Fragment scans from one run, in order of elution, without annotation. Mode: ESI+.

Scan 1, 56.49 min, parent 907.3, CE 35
679.3 8
680.3 7
689.4 5
691.4 7
692.4 10
719.4 9
720.4 11
800.1 8
801.1 14
802.2 8
813.2 100
814.3 89
889.2 4
890.2 7

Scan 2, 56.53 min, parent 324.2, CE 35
212.1 3
268.2 100

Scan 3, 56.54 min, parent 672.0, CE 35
309.3 34
383.4 30
481.8 44
551.3 30
625.9 36
635.4 39
646.2 94
648.8 39
650.5 68
653.4 72
654.5 100
655.2 36
657.4 32
662.1 47

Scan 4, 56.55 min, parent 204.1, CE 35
83.9 5
95.8 22
96.9 4
113.9 80
125.9 51
127.0 3
137.9 35
144.0 43
145.0 5
149.9 11
155.9 22
162.0 7
168.0 100
186.0 50

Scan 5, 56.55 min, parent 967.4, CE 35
648.5 59
805.1 100
871.3 94
892.5 24
921.7 91
929.5 54
949.4 27

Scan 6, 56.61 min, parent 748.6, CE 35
313.2 13
568.8 14
620.5 18
633.9 15
682.6 42
688.6 34
691.6 15
694.6 35
702.5 36
710.8 38
720.9 17
730.3 93
731.3 18
739.9 100

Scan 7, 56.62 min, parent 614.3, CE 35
279.4 24
307.5 24
369.4 28
375.4 22
412.3 75
505.8 25
523.9 61
527.3 22
548.3 30
554.2 41
564.6 27
578.1 39
596.8 100
605.2 51

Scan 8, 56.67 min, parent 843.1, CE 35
270.9 31
349.3 31
471.1 41
525.0 37
597.0 48
647.3 100
654.6 25
661.1 62
663.1 30
717.0 46
718.3 37
719.5 64
769.0 47
824.3 51

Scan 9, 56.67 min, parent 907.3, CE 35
374.4 3
467.4 3
677.4 6
679.3 7
692.4 3
707.3 5
718.9 7
799.2 21
800.3 7
801.4 10
812.6 28
813.4 100
819.5 3
866.0 4

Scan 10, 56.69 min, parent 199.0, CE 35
68.8 53
80.8 42
82.8 100
92.9 34
94.9 51
96.9 81
106.9 50
111.0 34
113.9 27
121.0 59
125.0 22
128.0 24
158.0 60
181.0 27

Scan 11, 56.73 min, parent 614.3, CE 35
320.1 35
356.4 16
380.3 20
455.4 28
550.5 16
553.0 19
556.0 30
560.9 28
569.4 22
590.2 28
593.3 26
595.7 100
596.6 54
605.0 18

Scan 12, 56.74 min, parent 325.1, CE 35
212.1 4
268.1 100
269.2 20
307.2 4

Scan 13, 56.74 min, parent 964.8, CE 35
501.1 39
518.2 20
740.1 84
906.5 74
911.3 100
928.4 99
945.8 34
947.0 54

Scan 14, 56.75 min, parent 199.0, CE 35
68.9 40
80.8 45
82.9 100
92.9 45
94.9 37
96.9 97
99.9 30
106.9 61
111.0 32
114.0 36
120.9 59
128.0 25
158.0 69
181.1 37

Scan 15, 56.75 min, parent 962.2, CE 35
469.4 88
582.2 100
705.6 41
824.3 83

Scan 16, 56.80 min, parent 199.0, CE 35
68.9 43
80.8 57
82.9 94
86.1 28
92.9 41
94.9 58
97.0 100
99.9 31
106.9 52
111.0 44
114.0 37
121.0 51
157.8 81
181.1 52

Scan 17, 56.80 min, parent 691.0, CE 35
326.2 38
344.0 40
494.6 51
556.3 46
582.9 43
593.7 50
631.4 57
632.2 47
651.5 48
654.8 100
663.3 43
670.3 37
672.1 64
673.3 33

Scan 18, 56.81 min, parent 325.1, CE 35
212.0 3
268.1 100
269.2 21
288.9 4
307.3 4

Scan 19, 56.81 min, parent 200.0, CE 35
83.0 4
83.9 4
108.0 5
111.0 4
122.0 4
155.0 11
158.9 100
164.0 5
169.9 8
181.4 4
182.0 21
191.0 25

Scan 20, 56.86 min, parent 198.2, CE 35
69.0 47
80.9 45
83.0 97
85.9 24
92.9 48
94.9 40
97.0 100
100.0 26
106.9 67
111.0 39
114.0 25
121.0 64
128.1 25
180.1 25

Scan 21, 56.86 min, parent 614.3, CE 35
255.2 26
395.7 26
410.3 33
456.0 26
533.2 20
536.5 34
555.6 25
556.9 23
568.2 42
569.2 20
577.7 31
595.5 31
596.3 100
597.3 21

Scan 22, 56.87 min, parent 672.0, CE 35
327.4 16
375.2 11
381.2 20
427.6 14
548.2 12
594.8 12
609.8 27
611.3 12
613.5 13
639.3 43
640.3 31
653.3 100
654.4 30
662.9 30

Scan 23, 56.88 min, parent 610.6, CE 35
355.1 27
428.6 20
448.4 17
454.6 30
508.4 17
521.2 18
522.3 21
552.0 20
556.0 17
574.2 21
589.2 25
592.1 30
593.0 100
593.6 15

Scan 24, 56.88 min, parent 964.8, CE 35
658.9 100
872.1 20
909.4 40
947.2 28

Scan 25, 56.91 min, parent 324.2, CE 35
268.1 100

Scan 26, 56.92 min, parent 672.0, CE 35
361.2 38
385.6 60
534.3 39
536.7 45
548.3 100
555.5 59
567.4 53
581.0 40
618.0 37
626.4 35
639.1 65
640.3 41
653.3 82
654.3 51

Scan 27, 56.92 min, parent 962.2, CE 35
717.9 20
872.0 100
891.7 48
953.2 35

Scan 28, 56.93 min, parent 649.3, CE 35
305.1 4
313.1 8
344.9 8
363.2 4
450.4 7
496.3 13
525.7 6
526.4 28
558.9 4
573.3 4
599.5 6
617.3 100
631.1 54
632.1 8

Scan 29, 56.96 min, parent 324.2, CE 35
268.2 100

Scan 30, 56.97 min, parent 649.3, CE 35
313.1 4
345.0 12
436.2 4
482.3 4
496.3 10
514.3 5
526.1 49
561.8 4
573.4 8
599.2 7
617.3 100
631.2 45

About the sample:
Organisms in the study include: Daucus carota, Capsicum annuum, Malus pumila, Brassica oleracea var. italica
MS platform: LTQ-FT (Thermo Fisher Scientific)
Run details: tissue: flesh of fruit; organism: Vitis sp.; isolate: KDRI2022_SE62_KP007
Study: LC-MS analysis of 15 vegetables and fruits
